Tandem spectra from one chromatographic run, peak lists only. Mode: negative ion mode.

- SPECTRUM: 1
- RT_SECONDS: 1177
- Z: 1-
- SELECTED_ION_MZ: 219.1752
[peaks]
(219.176 100)
(77.941 1)
(107.875 1)
(72.958 1)
(133.892 1)
(80.014 1)
(133.902 1)
(133.066 1)
(156.175 1)
(70.041 1)
(203.145 1)

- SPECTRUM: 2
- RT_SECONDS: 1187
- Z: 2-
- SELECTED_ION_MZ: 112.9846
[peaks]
(68.995 100)
(112.984 6)

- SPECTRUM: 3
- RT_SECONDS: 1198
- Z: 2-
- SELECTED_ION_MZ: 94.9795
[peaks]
(76.969 100)
(94.980 43)

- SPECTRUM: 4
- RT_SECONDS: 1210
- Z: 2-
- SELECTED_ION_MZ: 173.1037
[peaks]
(131.082 100)
(173.104 20)
(156.077 6)
(154.946 3)

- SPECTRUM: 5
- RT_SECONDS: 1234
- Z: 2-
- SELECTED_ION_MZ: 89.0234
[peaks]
(89.023 100)
(87.007 3)
(71.012 1)
(72.874 1)
(70.088 1)
(107.882 1)
(72.922 1)
(69.984 1)
(73.108 1)
(67.208 1)
(69.915 1)
(77.803 1)
(77.943 1)
(70.694 1)
(59.013 1)
(64.437 1)
(76.071 1)
(70.005 1)
(70.009 1)
(69.989 1)
(52.805 1)

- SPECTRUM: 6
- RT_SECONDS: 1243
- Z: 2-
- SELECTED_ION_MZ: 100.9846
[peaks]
(56.995 100)
(60.992 57)
(76.250 6)
(76.171 5)
(76.208 5)
(77.938 5)
(76.286 5)
(76.267 5)
(96.220 5)
(73.028 5)
(76.221 4)
(70.005 4)
(107.873 4)
(91.413 4)
(70.059 4)
(79.630 4)
(83.307 4)
(73.014 4)
(95.976 4)
(83.292 4)
(73.071 4)
(69.866 4)

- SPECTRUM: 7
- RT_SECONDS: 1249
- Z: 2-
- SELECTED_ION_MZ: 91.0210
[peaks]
(74.990 100)
(93.000 67)
(91.021 15)
(59.966 10)
(75.961 4)

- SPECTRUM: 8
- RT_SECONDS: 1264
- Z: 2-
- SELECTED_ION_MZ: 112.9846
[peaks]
(68.995 100)
(112.984 6)

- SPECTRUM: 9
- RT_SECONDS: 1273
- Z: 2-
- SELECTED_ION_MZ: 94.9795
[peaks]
(76.969 100)
(94.980 43)

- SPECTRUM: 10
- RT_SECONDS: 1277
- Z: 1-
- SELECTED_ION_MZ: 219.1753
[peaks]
(219.176 100)
(156.113 1)
(133.839 1)
(107.876 1)
(70.081 1)
(203.143 1)
(69.940 1)
(101.984 1)
(105.003 1)

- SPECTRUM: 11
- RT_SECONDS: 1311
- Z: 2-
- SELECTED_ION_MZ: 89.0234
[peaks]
(89.023 100)
(71.012 3)
(87.007 3)
(86.361 1)
(69.914 1)
(69.945 1)
(79.551 1)
(107.876 1)
(69.919 1)
(83.234 1)
(67.093 1)
(72.846 1)
(72.922 1)
(72.865 1)
(54.126 1)
(83.360 1)
(72.951 1)
(50.556 1)

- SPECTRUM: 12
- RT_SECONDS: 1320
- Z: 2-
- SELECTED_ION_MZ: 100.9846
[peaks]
(56.995 100)
(60.992 64)
(72.978 5)
(69.970 5)
(107.875 5)
(72.974 5)
(72.954 5)
(83.265 4)
(96.222 4)
(76.109 4)
(76.099 4)
(117.755 4)
(76.245 4)
(91.393 4)
(72.982 4)
(69.947 4)
(69.942 4)
(67.671 4)
(86.361 4)
(69.924 4)
(111.392 3)
(54.352 3)

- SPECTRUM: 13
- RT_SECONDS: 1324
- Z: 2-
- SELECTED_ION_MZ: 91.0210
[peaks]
(74.990 100)
(93.000 72)
(91.021 17)
(59.966 11)
(75.961 5)

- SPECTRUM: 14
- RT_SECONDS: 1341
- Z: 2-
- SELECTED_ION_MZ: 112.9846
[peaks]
(68.995 100)
(112.984 5)
(133.857 2)

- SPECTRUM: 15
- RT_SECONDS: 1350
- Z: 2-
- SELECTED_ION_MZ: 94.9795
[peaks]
(76.969 100)
(94.980 44)

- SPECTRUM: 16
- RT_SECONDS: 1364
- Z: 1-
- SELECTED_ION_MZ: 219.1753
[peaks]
(219.176 100)
(156.083 1)
(58.937 1)
(107.882 1)
(73.036 1)
(95.975 1)
(95.993 1)
(73.043 1)
(77.944 1)
(73.032 1)
(73.047 1)
(159.071 1)
(133.065 1)
(216.925 1)
(202.856 1)

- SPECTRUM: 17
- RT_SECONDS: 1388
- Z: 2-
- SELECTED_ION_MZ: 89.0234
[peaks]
(89.023 100)
(71.013 3)
(87.007 3)
(76.063 1)
(86.362 1)
(59.012 1)
(76.121 1)
(107.875 1)
(96.224 1)
(69.909 1)
(69.858 1)
(64.413 1)
(69.952 1)
(83.212 1)
(72.959 1)
(77.943 1)
(79.590 1)
(95.862 1)
(72.918 1)
(95.809 1)
(72.925 1)
(72.974 1)

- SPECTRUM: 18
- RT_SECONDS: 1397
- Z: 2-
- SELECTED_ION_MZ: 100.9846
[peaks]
(56.995 100)
(60.992 58)
(69.973 5)
(76.191 5)
(79.640 5)
(76.161 5)
(72.957 5)
(67.214 4)
(95.773 4)
(58.939 4)
(76.216 4)
(107.884 4)
(69.886 4)
(70.063 4)
(83.300 4)
(111.486 4)
(73.301 3)
(69.862 3)
(70.011 3)
(72.825 3)
(69.987 3)
(69.978 3)

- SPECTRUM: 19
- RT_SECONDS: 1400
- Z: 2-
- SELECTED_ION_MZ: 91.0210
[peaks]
(74.990 100)
(93.000 73)
(91.021 15)
(59.966 11)
(75.961 6)

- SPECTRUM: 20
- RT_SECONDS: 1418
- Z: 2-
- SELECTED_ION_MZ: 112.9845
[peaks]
(68.995 100)
(112.985 7)
(121.779 2)

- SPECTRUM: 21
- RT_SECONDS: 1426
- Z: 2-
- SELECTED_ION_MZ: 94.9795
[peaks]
(76.969 100)
(94.980 39)

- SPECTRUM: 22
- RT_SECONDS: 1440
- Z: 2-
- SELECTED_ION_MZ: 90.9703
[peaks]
(74.990 100)
(93.000 69)
(59.966 12)
(90.970 9)
(75.961 6)
(59.012 2)

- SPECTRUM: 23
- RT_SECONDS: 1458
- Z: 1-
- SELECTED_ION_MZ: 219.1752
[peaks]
(219.176 100)
(73.096 1)
(155.980 1)
(133.065 1)
(70.080 1)
(100.931 1)
(117.963 1)
(107.876 1)
(189.189 1)
(159.064 1)
(58.935 1)
(72.963 1)

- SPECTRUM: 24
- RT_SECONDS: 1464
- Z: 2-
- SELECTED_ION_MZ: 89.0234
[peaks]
(89.023 100)
(71.013 3)
(87.007 3)
(64.410 1)
(76.258 1)
(76.233 1)
(72.983 1)
(70.008 1)
(76.228 1)
(107.868 1)
(79.619 1)
(69.282 1)
(73.044 1)
(77.847 1)
(69.753 1)
(73.026 1)
(77.799 1)
(76.083 1)
(69.627 1)
(101.103 1)
(53.965 1)
(75.993 1)

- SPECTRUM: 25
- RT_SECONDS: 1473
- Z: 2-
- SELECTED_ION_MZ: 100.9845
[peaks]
(56.995 100)
(60.992 58)
(70.058 4)
(76.320 4)
(77.941 4)
(72.997 4)
(67.052 4)
(70.694 4)
(69.846 4)
(95.823 4)
(76.207 4)
(72.898 4)
(72.947 3)
(69.986 3)
(54.126 3)
(70.036 3)
(55.886 3)
(67.048 3)
(55.081 3)
(84.215 3)

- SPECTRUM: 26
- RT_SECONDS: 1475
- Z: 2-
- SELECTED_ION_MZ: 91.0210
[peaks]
(74.990 100)
(93.000 76)
(91.021 19)
(59.966 13)
(75.961 5)
(59.013 3)

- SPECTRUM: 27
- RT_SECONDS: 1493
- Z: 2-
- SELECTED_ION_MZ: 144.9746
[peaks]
(156.062 100)
(133.801 98)
(56.995 89)
(121.789 85)
(86.366 80)
(159.071 80)
(58.938 77)
(107.882 72)
(77.945 72)
(156.081 70)
(76.495 65)
(69.950 63)
(87.023 62)
(138.568 62)
(54.128 57)

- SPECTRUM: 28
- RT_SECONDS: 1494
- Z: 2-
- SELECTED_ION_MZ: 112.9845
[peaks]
(68.995 100)
(112.984 4)

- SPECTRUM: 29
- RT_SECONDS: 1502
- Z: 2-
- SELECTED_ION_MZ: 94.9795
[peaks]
(76.969 100)
(94.980 43)

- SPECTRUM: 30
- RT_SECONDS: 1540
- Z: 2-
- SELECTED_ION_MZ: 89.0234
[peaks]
(89.023 100)
(71.013 3)
(87.008 1)
(86.359 1)
(107.871 1)
(83.168 1)
(69.891 1)
(76.132 1)
(76.111 1)
(69.962 1)
(87.078 1)
(72.970 1)
(72.909 1)
(76.116 1)
(69.937 1)
(76.232 1)
(83.321 1)
(69.822 1)
(69.872 1)
(105.862 1)
(76.066 1)
(54.124 1)

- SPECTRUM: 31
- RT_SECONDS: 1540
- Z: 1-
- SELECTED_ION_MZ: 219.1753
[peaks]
(219.176 100)
(77.939 1)
(73.090 1)
(156.004 1)
(133.065 1)
(70.082 1)
(70.091 1)
(70.077 1)
(100.956 1)
(100.940 1)

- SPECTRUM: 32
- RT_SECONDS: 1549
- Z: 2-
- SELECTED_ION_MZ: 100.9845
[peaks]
(56.995 100)
(60.992 55)

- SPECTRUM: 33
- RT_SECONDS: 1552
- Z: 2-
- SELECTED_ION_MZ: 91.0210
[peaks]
(74.990 100)
(93.000 68)
(91.021 16)
(59.966 12)
(75.961 5)
(59.013 3)

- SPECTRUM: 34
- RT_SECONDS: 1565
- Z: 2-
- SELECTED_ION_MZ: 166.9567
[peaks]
(122.967 100)
(166.957 32)
(60.992 25)
(140.978 22)
(184.968 14)
(56.994 11)
(59.984 11)
(156.184 3)
(133.905 3)
(58.934 3)
(121.782 3)
(79.777 2)
(76.604 2)
(86.361 2)
(184.474 2)

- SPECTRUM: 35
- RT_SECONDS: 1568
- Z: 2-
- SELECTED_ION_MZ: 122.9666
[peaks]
(59.984 100)
(56.995 93)
(133.862 29)
(76.370 25)
(77.940 24)
(70.054 23)
(70.177 23)
(73.113 22)
(58.932 22)
(79.699 21)
(76.325 21)
(75.842 21)
(70.693 21)
(107.871 21)
(76.274 21)
(79.664 21)
(70.188 19)
(76.319 19)
(101.004 19)
(70.223 18)
(70.058 18)
(57.435 17)

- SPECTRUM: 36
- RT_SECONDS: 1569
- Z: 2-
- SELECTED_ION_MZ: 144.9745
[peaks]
(56.995 100)
(87.340 22)
(156.091 22)
(87.334 17)
(86.357 17)
(100.984 17)
(70.088 16)
(83.409 16)
(133.819 16)
(83.414 15)
(79.747 15)
(91.511 15)
(91.517 15)
(73.098 15)
(73.103 15)
(83.386 14)
(83.380 14)
(60.992 13)
(79.615 13)
(101.511 13)
(93.156 13)
(73.075 13)

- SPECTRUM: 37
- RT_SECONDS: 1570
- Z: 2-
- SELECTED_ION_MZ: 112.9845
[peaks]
(68.995 100)
(112.984 6)

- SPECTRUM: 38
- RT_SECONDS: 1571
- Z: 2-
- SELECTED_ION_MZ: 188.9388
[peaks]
(188.939 100)
(56.995 31)
(59.984 27)
(206.950 20)
(162.960 3)
(155.955 2)
(133.709 2)
(96.217 1)
(107.870 1)
(124.626 1)
(76.333 1)
(101.429 1)
(73.120 1)
(67.324 1)
(156.367 1)
(133.228 1)
(176.933 1)
(70.690 1)

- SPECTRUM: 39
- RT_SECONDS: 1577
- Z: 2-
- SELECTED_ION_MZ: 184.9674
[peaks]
(122.967 100)
(166.957 46)
(60.992 29)
(140.978 25)
(56.995 23)
(184.968 14)
(96.987 6)
(133.771 2)
(59.984 2)
(76.355 2)

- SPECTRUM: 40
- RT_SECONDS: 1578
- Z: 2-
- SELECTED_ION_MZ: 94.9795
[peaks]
(76.969 100)
(94.980 39)

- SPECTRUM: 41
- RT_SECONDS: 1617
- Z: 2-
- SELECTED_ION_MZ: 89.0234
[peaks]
(89.023 100)
(71.012 3)
(87.008 1)
(64.418 1)
(107.884 1)
(69.688 1)
(82.909 1)
(75.883 1)
(70.683 1)
(72.689 1)
(77.948 1)
(69.758 1)
(72.607 1)
(75.959 1)
(86.733 1)
(72.693 1)
(94.300 1)

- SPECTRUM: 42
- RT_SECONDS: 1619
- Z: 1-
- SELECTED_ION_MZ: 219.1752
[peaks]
(219.176 100)
(133.836 1)
(156.114 1)
(69.901 1)
(107.883 1)
(58.939 1)
(72.991 1)
(107.893 1)
(53.047 1)

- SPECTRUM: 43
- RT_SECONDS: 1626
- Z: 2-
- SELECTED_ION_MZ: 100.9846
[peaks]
(56.995 100)
(60.992 59)
(75.961 4)
(69.762 4)
(69.766 3)
(75.966 3)
(75.938 3)
(69.741 3)
(72.741 3)
(83.025 3)
(70.693 3)
(96.221 3)
(75.922 2)
(79.380 2)
(69.727 2)
(107.875 2)
(72.767 2)
(64.076 2)
(72.763 2)
(66.947 2)
(79.350 2)
(79.376 2)

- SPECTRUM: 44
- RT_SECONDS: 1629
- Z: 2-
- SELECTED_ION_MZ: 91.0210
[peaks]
(74.990 100)
(93.000 75)
(91.021 18)
(59.966 11)
(75.961 5)
(59.013 2)

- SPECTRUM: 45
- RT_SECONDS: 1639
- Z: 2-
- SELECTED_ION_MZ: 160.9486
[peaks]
(60.992 100)
(72.969 43)
(116.959 20)

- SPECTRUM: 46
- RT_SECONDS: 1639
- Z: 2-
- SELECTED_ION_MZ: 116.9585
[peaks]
(60.992 100)
(72.969 30)
(73.028 9)
(133.751 4)
(83.343 3)
(76.333 3)
(70.698 3)
(96.228 3)
(83.432 3)
(58.938 3)
(70.131 3)
(73.116 3)
(76.150 3)
(107.877 3)
(70.072 3)
(96.006 3)
(64.416 3)
(83.338 3)
(93.501 2)
(73.122 2)
(70.109 2)
(61.920 2)

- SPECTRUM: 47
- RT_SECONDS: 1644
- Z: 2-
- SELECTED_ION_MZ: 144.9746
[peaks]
(56.995 100)
(156.129 83)
(77.948 76)
(96.233 70)
(79.850 70)
(76.418 66)
(133.855 66)
(58.940 63)
(76.413 62)
(107.885 59)
(91.670 56)
(79.675 54)
(87.353 52)
(87.452 52)
(87.458 51)
(76.332 48)
(71.272 48)
(76.407 44)
(73.086 41)
(60.594 40)
(59.689 38)
(73.193 35)

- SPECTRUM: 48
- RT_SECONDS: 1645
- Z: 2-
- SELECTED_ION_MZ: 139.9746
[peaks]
(156.077 100)
(96.226 83)
(133.816 80)
(77.942 73)
(107.877 68)
(70.178 65)
(156.090 61)
(58.935 59)
(76.199 56)
(100.917 52)
(83.600 52)
(70.162 50)
(73.397 48)
(70.458 48)
(58.393 44)

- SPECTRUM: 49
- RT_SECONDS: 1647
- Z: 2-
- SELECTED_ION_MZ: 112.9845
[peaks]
(68.995 100)
(112.984 5)

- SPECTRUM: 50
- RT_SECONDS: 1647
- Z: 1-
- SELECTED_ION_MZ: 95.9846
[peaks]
(77.969 100)
(70.027 9)
(73.030 9)
(70.065 8)
(70.002 8)
(70.017 7)
(70.096 7)
(70.035 6)
(70.081 6)
(70.039 6)
(69.984 6)
(73.076 6)
(70.012 6)
(73.036 6)
(70.021 5)
(73.054 5)
(62.021 5)
(69.989 5)

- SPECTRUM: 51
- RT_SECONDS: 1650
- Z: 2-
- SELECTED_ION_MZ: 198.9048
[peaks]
(60.992 100)
(154.915 47)
(198.905 22)
(172.926 7)
(59.984 4)
(72.968 2)

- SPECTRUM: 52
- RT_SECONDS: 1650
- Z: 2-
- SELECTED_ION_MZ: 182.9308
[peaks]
(138.941 100)
(60.992 59)
(182.931 43)
(56.995 17)
(156.951 14)
(59.984 12)
(200.941 8)
(79.018 4)
(90.710 4)
(75.623 3)
(95.191 3)
(70.696 3)
(105.204 3)
(75.629 3)
(72.448 3)
(134.044 3)
(82.653 3)
(107.882 3)
(121.787 3)
(110.727 3)
(72.444 3)
(156.352 3)

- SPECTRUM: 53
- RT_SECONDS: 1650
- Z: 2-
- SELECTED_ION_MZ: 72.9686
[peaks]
(70.004 100)
(70.697 74)
(64.495 70)
(67.086 69)
(67.301 69)
(67.276 68)
(76.346 68)
(83.254 66)
(58.936 64)
(83.450 63)
(69.938 63)
(64.621 62)
(64.416 58)
(61.981 54)
(62.112 51)
(83.456 51)

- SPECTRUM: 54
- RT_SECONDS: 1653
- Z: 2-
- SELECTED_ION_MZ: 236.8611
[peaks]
(236.861 100)
(72.969 36)
(59.984 21)
(60.992 5)
(130.938 1)
(254.872 1)

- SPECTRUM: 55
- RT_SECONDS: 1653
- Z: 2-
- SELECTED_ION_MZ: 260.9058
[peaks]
(60.992 100)
(116.959 83)
(154.915 61)
(198.905 46)
(204.913 43)
(160.949 39)
(72.969 26)
(59.984 6)
(56.995 5)
(184.496 4)
(133.886 4)
(156.170 3)
(77.939 3)
(96.218 3)
(107.874 3)
(58.933 3)
(112.005 3)
(70.692 3)
(156.158 3)
(184.513 3)
(102.094 3)
(179.653 3)

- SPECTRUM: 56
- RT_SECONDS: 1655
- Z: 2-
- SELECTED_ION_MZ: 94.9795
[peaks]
(76.969 100)
(94.980 39)

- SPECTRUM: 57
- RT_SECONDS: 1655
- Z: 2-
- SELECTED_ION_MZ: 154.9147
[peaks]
(72.969 100)
(59.984 82)
(133.921 21)
(96.226 18)
(58.937 17)
(77.944 17)
(60.992 15)
(83.479 15)
(70.697 14)
(83.647 14)
(117.918 13)
(76.604 13)
(158.507 12)
(107.881 12)
(73.144 12)
(79.862 12)
(73.103 11)
(70.712 11)
(117.688 11)
(145.226 11)
(58.214 11)
(62.806 10)

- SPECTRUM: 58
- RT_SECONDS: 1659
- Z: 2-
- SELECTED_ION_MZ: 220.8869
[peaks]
(220.887 100)
(56.995 26)
(59.984 24)
(72.969 9)
(60.992 1)
(76.394 1)
(133.952 1)
(79.824 1)
(70.159 1)
(120.971 1)
(76.390 1)
(83.584 1)
(62.683 1)
(73.173 1)
(100.211 1)
(83.495 1)
(70.144 1)
(67.327 1)
(73.162 1)
(107.882 1)
(56.696 1)
(77.946 1)

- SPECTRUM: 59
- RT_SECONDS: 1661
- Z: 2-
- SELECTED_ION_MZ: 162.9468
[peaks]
(60.992 100)
(74.967 44)
(118.957 27)
(61.987 11)
(62.996 8)
(72.969 8)

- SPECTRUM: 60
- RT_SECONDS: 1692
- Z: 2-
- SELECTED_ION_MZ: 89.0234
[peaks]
(89.023 100)
(71.013 3)
(87.008 1)
(96.225 1)
(70.694 1)
(101.436 1)
(77.940 1)
(69.966 1)
(76.099 1)
(64.369 1)
(64.483 1)
(64.414 1)
(100.303 1)
(79.735 1)
(64.418 1)
(69.892 1)
(70.198 1)
(58.935 1)
(83.196 1)
(51.400 1)

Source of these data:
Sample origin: Homo sapiens
MS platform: Thermo Q Exactive HF hybrid Orbitrap
Sample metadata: material: feces; clinical group: not peanut allergic (tolerant); time: infancy; allergic infant: Tolerant infant; chromatography: HILIC; SeQuant ZIC-pHILIC (150 x 2.1 mm,5um)
Title: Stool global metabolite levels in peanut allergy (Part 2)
